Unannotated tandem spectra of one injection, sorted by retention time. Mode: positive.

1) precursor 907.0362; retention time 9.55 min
BIG PEAKS (over 50%)	634.9932; 430.9959; 362.9964; 226.9958
MID-SIZE PEAKS (15 to 50%)	902.8185; 771.9795; 771.0012; 703.0002; 566.9996; 498.9947; 431.9954; 294.9988
SMALL PEAKS (up to 15%)	904.2656; 903.8575; 903.8339; 884.7773; 874.3024; 873.8034; 873.2807; 872.7698; 699.6061; 606.0194; 570.9764; 569.0101; 500.0093; 482.9179; 402.0028; 363.9976; 294.0078; 287.0593; 264.0688; 259.3270; 228.0395; 227.9993; 158.9956; 148.1153

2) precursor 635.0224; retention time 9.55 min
BIG PEAKS (over 50%)	226.9965; 158.9964
MID-SIZE PEAKS (15 to 50%)	228.0045
SMALL PEAKS (up to 15%)	614.1780; 608.0184; 601.5378; 590.5083; 589.5953; 568.0002; 567.4709; 531.5472; 439.4178; 431.0094; 379.9969; 371.2942; 362.9948; 323.2976; 320.9242; 301.1809; 294.9932; 289.9608; 286.2344; 283.3450; 283.3199; 283.2077; 266.0080; 257.9965; 230.1615; 227.9674; 223.1441; 175.1669; 173.0834; 160.9979; 158.9581; 97.0860; 90.9935

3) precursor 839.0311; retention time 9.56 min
BIG PEAKS (over 50%)	226.9948
MID-SIZE PEAKS (15 to 50%)	430.9932; 362.9966; 295.0000; 158.9927
SMALL PEAKS (up to 15%)	835.8851; 771.6796; 756.7071; 673.5847; 653.3829; 634.9937; 529.4025; 513.0238; 512.4249; 498.9909; 463.6670; 459.9149; 459.8595; 431.9844; 394.3450; 385.2974; 354.9664; 352.9722; 327.3075; 317.9565; 280.9733; 266.0080; 245.1756; 229.0043; 228.1169; 228.0275; 227.0332; 200.1613; 172.9317; 159.9927; 133.1296

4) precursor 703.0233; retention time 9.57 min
BIG PEAKS (over 50%)	226.9981
MID-SIZE PEAKS (15 to 50%)	430.9988; 362.9991; 158.9960
SMALL PEAKS (up to 15%)	700.6552; 699.6560; 677.9777; 639.6458; 568.0035; 567.0031; 499.0115; 365.2083; 364.0020; 339.1808; 296.0103; 294.9991; 263.3220; 227.9962; 225.9234; 216.8724; 195.1503; 130.0172; 90.9918

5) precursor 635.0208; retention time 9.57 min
BIG PEAKS (over 50%)	226.9964
MID-SIZE PEAKS (15 to 50%)	158.9953
SMALL PEAKS (up to 15%)	633.2188; 632.6288; 595.5162; 567.4368; 520.3331; 447.4116; 430.9978; 425.9701; 425.2275; 388.9726; 376.3652; 365.1881; 364.0125; 363.0001; 319.2528; 312.1740; 311.3614; 308.2617; 294.9968; 273.9436; 230.9668; 230.0128; 228.0004; 216.9603; 203.0063; 182.1241; 160.9969; 160.0596; 158.9194; 141.0134; 131.0169; 130.0150; 125.0807

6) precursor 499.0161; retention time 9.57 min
BIG PEAKS (over 50%)	226.9971; 158.9961
MID-SIZE PEAKS (15 to 50%)	298.9742; 159.0222; 133.0551; 90.9976
SMALL PEAKS (up to 15%)	497.3936; 434.6576; 415.1793; 365.2109; 302.1957; 272.1101; 243.9681; 239.1989; 233.0842; 230.9698; 229.1269; 227.9965; 184.9273; 182.9355; 162.9728; 144.9679; 124.9164; 47.9649

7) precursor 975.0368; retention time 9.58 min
BIG PEAKS (over 50%)	430.9985; 362.9969; 226.9983
MID-SIZE PEAKS (15 to 50%)	839.0081; 770.9998; 703.0057; 635.0023; 567.0004; 499.0058; 294.9966; 158.9968
SMALL PEAKS (up to 15%)	971.9206; 912.6936; 912.6340; 911.1599; 908.6705; 907.7775; 861.4985; 773.0096; 714.7314; 704.0027; 685.0298; 606.4901; 567.9839; 538.0132; 529.4085; 503.0019; 480.3081; 432.0950; 432.0107; 431.0648; 388.2905; 363.9982; 228.0044; 218.9626; 171.8054

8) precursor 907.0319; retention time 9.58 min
BIG PEAKS (over 50%)	226.9975
MID-SIZE PEAKS (15 to 50%)	499.0011; 431.0027; 362.9995; 158.9976
SMALL PEAKS (up to 15%)	873.7878; 873.2786; 858.0873; 635.0071; 584.5463; 568.0056; 566.9962; 566.2673; 560.6124; 502.4089; 500.0149; 488.9630; 454.2645; 437.2801; 431.9955; 431.0642; 377.2646; 373.2083; 372.2946; 363.9928; 352.9804; 321.0839; 294.9928; 287.0483; 266.8966; 266.0190; 252.9672; 236.9896; 227.9983; 159.9992; 48.9172

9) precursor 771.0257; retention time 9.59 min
BIG PEAKS (over 50%)	226.9986
MID-SIZE PEAKS (15 to 50%)	363.0026; 158.9977
SMALL PEAKS (up to 15%)	747.6863; 579.3792; 572.9827; 567.0078; 515.4404; 498.9981; 487.4332; 431.0102; 364.0115; 295.0040; 293.1711; 276.3339; 271.9580; 230.7661; 229.0070; 228.0115; 143.1479; 90.9948

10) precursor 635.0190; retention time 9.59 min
BIG PEAKS (over 50%)	226.9994; 158.9978
SMALL PEAKS (up to 15%)	613.5428; 573.2827; 509.9650; 453.2809; 435.2456; 433.0123; 430.9979; 389.9410; 366.9753; 362.9966; 347.3037; 320.9402; 319.2254; 297.0622; 284.8715; 265.1989; 252.9293; 243.9885; 230.9776; 229.9994; 229.0069; 228.0048; 226.0417; 217.0586; 216.9648; 204.0036; 202.7727; 160.7988; 159.9993; 148.8253; 136.8843; 99.0887; 86.9505; 52.0670

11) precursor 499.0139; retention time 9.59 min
BIG PEAKS (over 50%)	226.9999; 158.9974
SMALL PEAKS (up to 15%)	497.3264; 435.3411; 430.3020; 372.6543; 366.9715; 365.2090; 362.9900; 343.2940; 298.9812; 298.9572; 277.1874; 252.9312; 235.1093; 230.9686; 228.0012; 226.9605; 224.8712; 221.1294; 184.9272; 162.9875; 160.8644; 160.0029; 156.9824; 135.0269; 91.0096; 80.9979

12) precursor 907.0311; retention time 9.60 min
BIG PEAKS (over 50%)	431.0035; 363.0025; 226.9991
MID-SIZE PEAKS (15 to 50%)	703.0105; 635.0101; 567.0066; 499.0070; 432.0081
SMALL PEAKS (up to 15%)	904.3424; 863.7479; 839.0263; 772.0168; 770.9945; 705.4526; 705.0260; 704.0006; 646.9186; 644.5738; 636.0164; 568.0185; 508.5020; 501.0319; 430.5083; 425.9938; 417.9505; 408.7245; 400.3810; 365.0066; 295.0021; 289.3462; 287.0488; 266.0198; 229.0120; 228.0041; 206.0252; 158.9983

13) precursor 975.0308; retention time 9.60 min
BIG PEAKS (over 50%)	226.9995
MID-SIZE PEAKS (15 to 50%)	499.0046; 431.0031; 363.0027; 158.9981
SMALL PEAKS (up to 15%)	972.9187; 971.9139; 942.2336; 892.8313; 756.1672; 636.0228; 635.0098; 612.5088; 567.0086; 564.5362; 555.0649; 495.2132; 492.4247; 432.0071; 413.2195; 366.9792; 365.0144; 322.1884; 320.2744; 317.2742; 307.2105; 295.0012; 288.0453; 277.2470; 266.0218; 229.2069; 228.9953; 227.9997; 160.0054; 145.9091; 134.0167

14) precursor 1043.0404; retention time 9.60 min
BIG PEAKS (over 50%)	771.0134; 703.0121; 567.0072; 499.0028; 431.0040; 363.0020; 226.9997
MID-SIZE PEAKS (15 to 50%)	907.0137; 839.0110; 635.0125; 431.0646; 158.9978
SMALL PEAKS (up to 15%)	990.1982; 975.0204; 942.0139; 911.6772; 906.7241; 896.3406; 888.9969; 843.6615; 723.7446; 704.7134; 692.9482; 667.2985; 636.0130; 500.0016; 459.2660; 432.0034; 416.6952; 378.9805; 365.0074; 277.2470; 228.0012; 226.8856; 106.9285; 105.0959

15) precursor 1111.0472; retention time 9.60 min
BIG PEAKS (over 50%)	839.0192; 431.0057; 226.9994
MID-SIZE PEAKS (15 to 50%)	1009.0256; 975.0163; 941.0234; 907.0230; 771.0198; 703.0137; 635.0182; 567.0076; 499.0078; 432.0051; 363.0035; 295.0039
SMALL PEAKS (up to 15%)	1109.0552; 977.0073; 964.9733; 874.5176; 873.0421; 841.0008; 840.0023; 800.0413; 772.0131; 771.1863; 706.0073; 705.1010; 636.0093; 513.8029; 489.1162; 430.7610; 229.0003; 159.0209; 82.0086; 80.9173; 49.9354

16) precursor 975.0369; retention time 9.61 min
BIG PEAKS (over 50%)	431.0266; 363.0237; 227.0116
MID-SIZE PEAKS (15 to 50%)	703.0493; 567.0406; 499.0347; 159.0070
SMALL PEAKS (up to 15%)	910.7495; 909.7200; 873.0626; 839.0654; 772.0791; 771.1441; 771.0490; 705.0599; 704.0474; 636.0566; 635.0394; 569.0391; 568.0376; 467.0511; 437.3038; 432.0320; 408.3534; 366.3447; 365.0303; 364.0296; 295.0770; 295.0182; 287.0678; 228.0181; 176.8418; 118.0014

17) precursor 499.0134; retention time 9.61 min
BIG PEAKS (over 50%)	227.0123; 159.0041
SMALL PEAKS (up to 15%)	496.6980; 496.3922; 438.1667; 416.2964; 389.0601; 365.0441; 363.0293; 290.9885; 252.9326; 230.9875; 230.1420; 229.0482; 228.0159; 171.8450; 162.9813; 161.0071; 160.0068; 144.9675; 94.8739; 90.9996; 46.9105

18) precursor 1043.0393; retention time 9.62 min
BIG PEAKS (over 50%)	431.0272; 227.0125
MID-SIZE PEAKS (15 to 50%)	363.0237; 159.0062
SMALL PEAKS (up to 15%)	774.0542; 771.0484; 703.0437; 637.0233; 635.0402; 591.4069; 567.0361; 499.0363; 489.2799; 433.0320; 432.0321; 379.1760; 364.0143; 295.0212; 266.0298; 229.0115; 228.0199; 188.2108

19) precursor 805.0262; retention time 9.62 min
BIG PEAKS (over 50%)	431.0281; 227.0126
MID-SIZE PEAKS (15 to 50%)	703.0425; 635.0409; 567.0406; 363.0194; 159.0047
SMALL PEAKS (up to 15%)	802.7797; 801.8032; 772.0436; 771.2239; 771.0547; 704.1194; 698.7261; 628.0605; 591.1989; 501.0332; 499.0314; 470.0516; 433.0945; 432.0286; 408.0918; 364.3149; 364.0331; 337.1960; 333.2803; 325.4056; 297.0273; 295.0169; 266.0346; 228.0152; 216.9711; 159.0329; 123.9483; 119.0883

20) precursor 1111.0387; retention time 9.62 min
BIG PEAKS (over 50%)	431.0285; 227.0114
MID-SIZE PEAKS (15 to 50%)	1009.0787; 975.0687; 907.0765; 839.0650; 771.0604; 703.0521; 635.0458; 567.0422; 499.0298; 363.0218; 295.0196; 159.0066
SMALL PEAKS (up to 15%)	1044.0748; 1043.1787; 1043.0760; 976.0506; 941.6210; 908.0866; 841.0692; 840.0718; 835.1025; 772.0682; 737.0497; 568.0385; 508.0014; 432.0383; 431.0889; 378.3709; 365.0276; 363.0546; 350.4095; 229.0141; 228.0217; 223.8441

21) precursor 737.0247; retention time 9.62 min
BIG PEAKS (over 50%)	227.0124
MID-SIZE PEAKS (15 to 50%)	567.0417; 499.0293; 431.0251; 363.0229; 159.0064
SMALL PEAKS (up to 15%)	733.7207; 703.0528; 702.9853; 636.0447; 635.0453; 623.5830; 606.0389; 601.3237; 571.0029; 569.0704; 568.0651; 511.2608; 507.4323; 457.4099; 433.0388; 432.0321; 402.0408; 379.8811; 364.0230; 363.0899; 327.3276; 295.0195; 252.9864; 250.2672; 232.1678; 230.0244; 228.0163; 198.0263; 151.8303; 149.1273

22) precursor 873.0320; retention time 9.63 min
BIG PEAKS (over 50%)	363.0229; 227.0129
MID-SIZE PEAKS (15 to 50%)	771.0544; 703.0498; 567.0372; 499.0339; 431.0299
SMALL PEAKS (up to 15%)	870.9397; 870.8729; 839.0629; 835.7732; 764.1820; 635.0400; 615.7909; 615.6034; 575.3832; 569.0514; 568.0527; 558.4135; 528.5822; 489.1832; 473.1696; 432.0376; 405.0287; 364.0226; 363.1013; 319.2681; 295.0209; 287.0633; 273.0599; 266.0399; 217.0473; 198.8051; 177.0614; 159.0083; 118.9929

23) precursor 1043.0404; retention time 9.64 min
BIG PEAKS (over 50%)	431.0216; 363.0144; 227.0078
MID-SIZE PEAKS (15 to 50%)	839.0513; 771.0383; 703.0421; 635.0270; 567.0310; 499.0203; 159.0059
SMALL PEAKS (up to 15%)	975.1900; 975.0448; 973.9393; 907.0591; 907.0446; 880.7077; 840.0541; 772.0451; 704.0362; 701.5764; 636.0103; 590.3137; 571.4016; 565.8344; 500.0211; 460.7552; 432.0216; 431.1091; 430.7146; 364.0808; 364.0199; 295.0119; 228.0082; 215.0850; 198.0621; 148.9014

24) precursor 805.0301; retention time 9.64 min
BIG PEAKS (over 50%)	227.0079
MID-SIZE PEAKS (15 to 50%)	499.0211; 431.0184; 363.0182; 159.0031
SMALL PEAKS (up to 15%)	802.7826; 802.2560; 785.6920; 772.7189; 771.0447; 770.7411; 770.2443; 737.6223; 703.0381; 636.0338; 635.0332; 599.6563; 570.0333; 567.0343; 532.4342; 480.8795; 470.0487; 462.3189; 432.0310; 431.0913; 364.0188; 356.6679; 340.0430; 295.0087; 229.0134; 225.9367; 216.0222; 181.0043; 179.9570; 114.9474; 91.0131

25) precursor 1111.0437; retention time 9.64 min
BIG PEAKS (over 50%)	431.0195; 227.0061
MID-SIZE PEAKS (15 to 50%)	1043.0785; 839.0515; 771.0393; 703.0377; 635.0305; 567.0239; 499.0275; 364.0194; 363.0157; 159.0020
SMALL PEAKS (up to 15%)	1043.5236; 978.3942; 976.0689; 975.6579; 975.0590; 941.5190; 941.0654; 909.1259; 907.0582; 873.0933; 841.0647; 840.0691; 836.6442; 709.4733; 705.0258; 647.6417; 419.3622; 397.2906; 295.0109; 167.8533; 160.0091; 156.1287; 98.0401; 90.9998

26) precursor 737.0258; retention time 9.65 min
BIG PEAKS (over 50%)	431.0195; 227.0089
MID-SIZE PEAKS (15 to 50%)	567.0334; 499.0262; 363.0191; 159.0048
SMALL PEAKS (up to 15%)	703.0460; 686.2016; 680.6185; 667.6786; 640.5355; 635.0651; 635.0248; 569.0414; 520.3707; 481.4554; 437.3102; 432.0262; 426.0060; 411.2125; 397.9845; 385.4178; 364.0247; 343.1304; 329.3218; 296.0164; 295.0144; 249.7220; 229.0066; 228.0490; 228.0075; 225.7514; 221.1379; 179.2135; 156.0467; 130.0202

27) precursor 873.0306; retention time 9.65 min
BIG PEAKS (over 50%)	227.0084
MID-SIZE PEAKS (15 to 50%)	703.0319; 499.0294; 431.0182; 363.0123; 159.0050
SMALL PEAKS (up to 15%)	869.7723; 865.9039; 840.3873; 839.0425; 771.0455; 732.0942; 705.0308; 704.0601; 676.6136; 674.0864; 671.0384; 650.0377; 635.0360; 633.9091; 609.3864; 567.0336; 559.6450; 535.5683; 512.1470; 500.0276; 478.2013; 470.0413; 433.0220; 432.9752; 388.9552; 364.0102; 295.0109; 283.0840; 280.3258; 228.0160

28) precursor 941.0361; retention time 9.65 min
BIG PEAKS (over 50%)	431.0167; 363.0152; 227.0079
MID-SIZE PEAKS (15 to 50%)	907.0551; 771.0402; 703.0519; 703.0319; 635.0395; 567.0315; 538.0439; 499.0201; 432.0239; 295.0132; 266.0194; 159.0027
SMALL PEAKS (up to 15%)	937.6969; 930.6759; 907.1210; 865.0322; 839.0527; 737.5120; 695.0128; 624.9733; 591.5464; 499.0810; 473.0446; 447.7813; 433.0786; 422.3730; 296.0085; 262.3185; 176.9895; 138.8650; 130.0436; 121.0693; 72.9463

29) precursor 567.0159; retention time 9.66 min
BIG PEAKS (over 50%)	227.0001; 158.9986
SMALL PEAKS (up to 15%)	494.3494; 437.0634; 431.0146; 407.4616; 375.2871; 368.3618; 363.0265; 362.9999; 315.2357; 303.9586; 294.9974; 270.9801; 265.2039; 243.1521; 232.9627; 231.1121; 228.0118; 227.2646; 221.9596; 180.9985; 175.9536; 173.9519; 173.0926; 171.7869; 162.9746; 161.0900; 160.9991; 160.0014; 145.0298; 118.9436; 100.8969; 90.9937; 79.9387; 59.9089

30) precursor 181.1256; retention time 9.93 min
BIG PEAKS (over 50%)	97.9894
MID-SIZE PEAKS (15 to 50%)	160.0021; 141.9880; 140.9768; 113.9886; 100.9526; 95.9915
SMALL PEAKS (up to 15%)	170.0361; 155.1353; 149.0073; 142.9785; 142.0128; 141.9583; 139.9915; 137.0891; 128.1092; 125.9843; 124.1451; 121.1259; 118.9667; 115.9986; 115.8616; 114.9687; 112.9779; 105.0959; 99.9576; 96.9958; 95.0992; 95.0488; 75.0476; 67.0191; 46.0119

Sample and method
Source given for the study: LapTop
Acquired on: maXis
Study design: 47 runs from 96-well plate positions, measured on a maXis instrument.
Title: LapTop v2
